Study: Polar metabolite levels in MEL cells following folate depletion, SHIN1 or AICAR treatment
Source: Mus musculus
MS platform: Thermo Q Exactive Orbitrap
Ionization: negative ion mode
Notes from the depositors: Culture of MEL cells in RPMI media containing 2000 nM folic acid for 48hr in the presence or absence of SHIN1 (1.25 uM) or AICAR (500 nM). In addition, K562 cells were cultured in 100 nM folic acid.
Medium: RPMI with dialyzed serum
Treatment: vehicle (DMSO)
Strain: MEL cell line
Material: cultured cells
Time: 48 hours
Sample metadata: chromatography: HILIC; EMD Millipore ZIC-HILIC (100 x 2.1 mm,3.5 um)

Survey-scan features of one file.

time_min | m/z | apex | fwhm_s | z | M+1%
2.72 | 112.040 | 3.0e5 | 11 | - | -
2.72 | 238.035 | 2.6e5 | 20 | - | -
2.72 | 224.020 | 1.8e5 | 29 | - | -
2.72 | 118.998 | 7.1e4 | 24 | - | -
2.72 | 127.051 | 7.0e4 | 11 | - | -
2.74 | 83.014 | 4.8e5 | 11 | - | -
2.74 | 330.046 | 3.9e5 | 23 | 1 | 15
2.74 | 125.032 | 3.8e5 | 6 | - | -
2.74 | 125.031 | 3.7e5 | 11 | - | -
2.74 | 219.014 | 3.6e5 | 22 | - | -
2.74 | 349.077 | 1.9e5 | 17 | - | -
2.74 | 205.054 | 1.7e5 | 20 | - | -
2.74 | 255.062 | 1.6e5 | 20 | - | -
2.74 | 195.113 | 1.5e5 | 16 | - | -
2.74 | 124.997 | 1.2e5 | 7 | - | -
2.74 | 201.051 | 1.1e5 | 16 | - | -
2.74 | 323.062 | 1.0e5 | 27 | - | -
2.74 | 125.044 | 6.7e4 | 7 | - | -
2.74 | 439.073 | 6.6e4 | 33 | - | -
2.77 | 214.035 | 6.5e5 | 27 | 1 | 10
2.77 | 346.041 | 3.8e5 | 19 | 1 | 19
2.77 | 154.998 | 2.8e5 | 19 | - | -
2.77 | 406.099 | 2.6e5 | 30 | - | -
2.77 | 409.062 | 2.3e5 | 11 | - | -
2.77 | 397.099 | 8.3e4 | 33 | - | -
2.77 | 181.991 | 7.1e4 | 9 | - | -
2.79 | 365.072 | 1.5e5 | 33 | - | -
2.79 | 232.924 | 7.4e4 | 10 | - | -
2.81 | 242.030 | 3.8e5 | 26 | - | -
2.81 | 226.072 | 2.0e5 | 27 | - | -
2.81 | 342.046 | 1.4e5 | 16 | - | -
2.81 | 133.050 | 1.2e5 | 19 | - | -
2.81 | 327.047 | 1.1e5 | 19 | - | -
2.81 | 139.999 | 9.6e4 | 13 | - | -
2.81 | 960.028 | 6.1e4 | 37 | - | -
2.84 | 170.046 | 2.0e5 | 59 | - | -
2.84 | 111.020 | 1.7e5 | 11 | - | -
2.84 | 214.072 | 1.6e5 | 16 | - | -
2.84 | 211.072 | 1.1e5 | 36 | - | -
2.84 | 113.035 | 9.1e4 | 59 | - | -
2.84 | 208.061 | 7.3e4 | 16 | - | -
2.84 | 448.090 | 7.2e4 | 6 | - | -
2.86 | 253.046 | 6.3e5 | 26 | 1 | 13
2.86 | 271.057 | 2.6e5 | 33 | - | -
2.86 | 143.071 | 1.0e5 | 52 | - | -
2.86 | 327.083 | 9.4e4 | 36 | - | -
2.86 | 341.062 | 7.7e4 | 37 | - | -
2.86 | 371.073 | 6.4e4 | 34 | - | -
2.89 | 366.068 | 5.7e5 | 11 | 1 | 14
2.89 | 102.019 | 2.3e5 | 19 | - | -
2.89 | 281.041 | 1.5e5 | 26 | - | -
2.89 | 290.051 | 1.3e5 | 34 | - | -
2.89 | 410.094 | 1.1e5 | 13 | - | -
2.89 | 317.015 | 7.8e4 | 13 | - | -
2.89 | 385.089 | 7.2e4 | 23 | - | -
2.89 | 102.064 | 6.8e4 | 20 | - | -
2.89 | 172.061 | 6.6e4 | 37 | - | -
2.89 | 167.057 | 6.2e4 | 22 | - | -
2.91 | 332.062 | 7.5e5 | 26 | 1 | 18
2.91 | 243.051 | 1.4e5 | 29 | - | -
2.91 | 256.057 | 1.3e5 | 23 | - | -
2.91 | 231.014 | 1.3e5 | 14 | - | -
2.91 | 240.996 | 9.2e4 | 13 | - | -
2.91 | 165.030 | 8.0e4 | 17 | - | -
2.91 | 394.062 | 8.0e4 | 27 | - | -
2.91 | 384.078 | 7.2e4 | 11 | - | -
2.91 | 212.084 | 6.7e4 | 13 | - | -
2.91 | 471.261 | 6.7e4 | 10 | - | -
2.93 | 286.056 | 9.0e5 | 37 | 1 | 13
2.93 | 200.020 | 8.5e5 | 16 | 1 | 9
2.93 | 98.025 | 5.0e5 | 17 | - | -
2.93 | 193.062 | 3.4e5 | 16 | - | -
2.93 | 121.040 | 3.3e5 | 19 | - | -
2.93 | 413.084 | 2.1e5 | 22 | - | -
2.93 | 358.078 | 1.4e5 | 19 | - | -
2.93 | 168.975 | 1.3e5 | 19 | - | -
2.93 | 241.119 | 9.8e4 | 36 | - | -
2.93 | 318.046 | 7.6e4 | 42 | - | -
2.93 | 361.088 | 6.6e4 | 33 | - | -
2.93 | 239.056 | 5.9e4 | 13 | - | -
2.96 | 418.080 | 5.1e5 | 11 | - | -
2.96 | 346.078 | 4.6e5 | 54 | 1 | 20
2.96 | 231.050 | 2.3e5 | 27 | - | -
2.96 | 411.078 | 2.0e5 | 16 | - | -
2.96 | 141.030 | 1.9e5 | 23 | - | -
2.96 | 417.083 | 1.7e5 | 14 | - | -
2.96 | 378.104 | 1.4e5 | 34 | - | -
2.96 | 224.031 | 1.0e5 | 26 | - | -
2.96 | 158.082 | 1.0e5 | 30 | - | -
2.96 | 255.025 | 7.3e4 | 11 | - | -
2.96 | 85.999 | 5.8e4 | 24 | - | -
2.98 | 85.029 | 6.6e5 | 19 | - | -
2.98 | 311.052 | 4.9e5 | 23 | 1 | 16
2.98 | 360.093 | 2.7e5 | 29 | - | -
2.98 | 449.074 | 1.6e5 | 16 | - | -
2.98 | 140.046 | 1.4e5 | 11 | - | -
2.98 | 436.090 | 9.1e4 | 10 | - | -
2.98 | 261.061 | 8.6e4 | 30 | - | -
2.98 | 258.025 | 7.9e4 | 32 | - | -
3.00 | 229.046 | 4.0e5 | 20 | - | -
